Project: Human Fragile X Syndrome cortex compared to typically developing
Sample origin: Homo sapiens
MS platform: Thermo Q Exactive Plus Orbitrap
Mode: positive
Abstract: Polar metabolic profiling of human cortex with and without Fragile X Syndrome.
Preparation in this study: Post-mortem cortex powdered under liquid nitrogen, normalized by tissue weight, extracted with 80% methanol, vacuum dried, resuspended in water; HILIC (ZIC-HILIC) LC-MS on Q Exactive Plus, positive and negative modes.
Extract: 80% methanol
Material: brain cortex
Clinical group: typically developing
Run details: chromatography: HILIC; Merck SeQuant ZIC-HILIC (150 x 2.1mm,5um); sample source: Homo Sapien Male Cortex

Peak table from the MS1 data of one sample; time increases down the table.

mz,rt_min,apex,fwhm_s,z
250.104,4.97,3.9e5,20,-
105.066,4.97,3.3e5,14,-
156.077,4.97,3.1e5,23,-
278.117,4.97,2.7e5,26,-
245.077,4.97,2.0e5,20,-
172.097,4.97,1.4e5,21,-
116.107,4.97,1.0e5,17,-
158.081,4.99,5.7e5,26,-
126.066,4.99,4.6e5,13,-
200.128,4.99,4.5e5,28,-
95.061,4.99,4.4e5,40,-
283.140,4.99,3.0e5,28,-
70.066,4.99,2.3e5,24,-
283.129,4.99,2.2e5,24,-
105.070,4.99,1.6e5,6,-
157.134,4.99,1.3e5,24,-
133.079,4.99,1.1e5,13,-
102.128,4.99,1.0e5,16,-
284.160,4.99,9.9e4,13,-
193.133,4.99,8.1e4,13,-
137.034,5.02,4.7e5,17,-
180.032,5.02,2.4e5,17,-
325.162,5.02,2.2e5,11,-
174.076,5.02,2.1e5,24,-
239.149,5.02,1.1e5,7,-
115.050,5.02,1.0e5,13,-
276.136,5.02,9.4e4,9,-
137.056,5.04,6.5e5,17,-
92.037,5.04,5.5e5,394,-
110.072,5.04,3.3e5,26,-
208.064,5.04,2.4e5,26,-
329.182,5.04,2.3e5,26,-
277.127,5.04,2.0e5,21,-
139.098,5.04,1.4e5,7,-
237.164,5.04,1.3e5,29,-
73.085,5.04,8.9e4,9,-
281.113,5.06,4.6e5,26,-
136.992,5.06,4.4e5,16,-
137.033,5.06,4.0e5,7,-
401.250,5.06,4.0e5,23,-
244.111,5.06,1.7e5,11,-
137.000,5.06,1.5e5,18,-
256.142,5.06,1.3e5,17,-
114.055,5.09,5.5e5,28,-
129.102,5.09,4.6e5,17,-
119.086,5.09,4.4e5,18,-
263.168,5.09,2.9e5,27,-
132.095,5.09,2.7e5,30,-
84.081,5.09,2.4e5,17,-
302.171,5.09,1.3e5,21,-
373.321,5.09,8.9e4,11,-
206.122,5.11,2.4e5,21,-
142.086,5.11,1.3e5,29,-
245.149,5.11,1.1e5,31,-
224.114,5.11,1.0e5,14,-
269.130,5.11,9.4e4,25,-
104.107,5.13,6.5e5,13,-
120.019,5.13,2.9e5,20,-
279.093,5.13,2.7e5,25,-
200.201,5.13,1.6e5,11,-
111.044,5.13,1.4e5,18,-
101.060,5.13,1.3e5,28,-
94.040,5.16,4.8e5,18,-
193.088,5.16,2.7e5,11,-
101.041,5.16,2.1e5,11,-
200.054,5.16,1.8e5,25,-
240.109,5.16,1.2e5,20,-
208.098,5.18,3.4e5,13,-
146.027,5.18,2.8e5,40,-
112.051,5.18,2.7e5,16,-
210.114,5.18,2.7e5,13,-
178.086,5.18,2.3e5,23,-
229.118,5.18,2.0e5,34,-
269.137,5.18,1.8e5,28,-
243.170,5.18,1.6e5,34,-
431.092,5.18,1.3e5,16,-
132.097,5.21,7.5e5,10,-
275.105,5.21,2.2e5,14,-
134.060,5.21,1.6e5,18,-
127.123,5.21,9.7e4,10,-
169.097,5.23,8.9e5,21,1
224.038,5.23,2.4e5,14,-
147.076,5.23,1.8e5,41,-
296.063,5.23,1.6e5,25,-
132.052,5.23,1.1e5,21,-
216.050,5.23,1.0e5,7,-
137.031,5.25,3.9e5,8,-
341.156,5.25,3.0e5,34,-
134.109,5.25,2.5e5,28,-
87.094,5.25,2.2e5,7,-
221.092,5.25,1.3e5,23,-
152.071,5.28,8.2e5,21,-
160.025,5.28,4.3e5,27,-
228.117,5.28,2.7e5,41,-
228.134,5.28,1.7e5,37,-
209.092,5.30,5.5e5,21,-
177.000,5.30,3.3e5,25,-
502.410,5.30,2.7e5,33,-
94.065,5.30,2.3e5,25,-
192.065,5.30,2.2e5,20,-
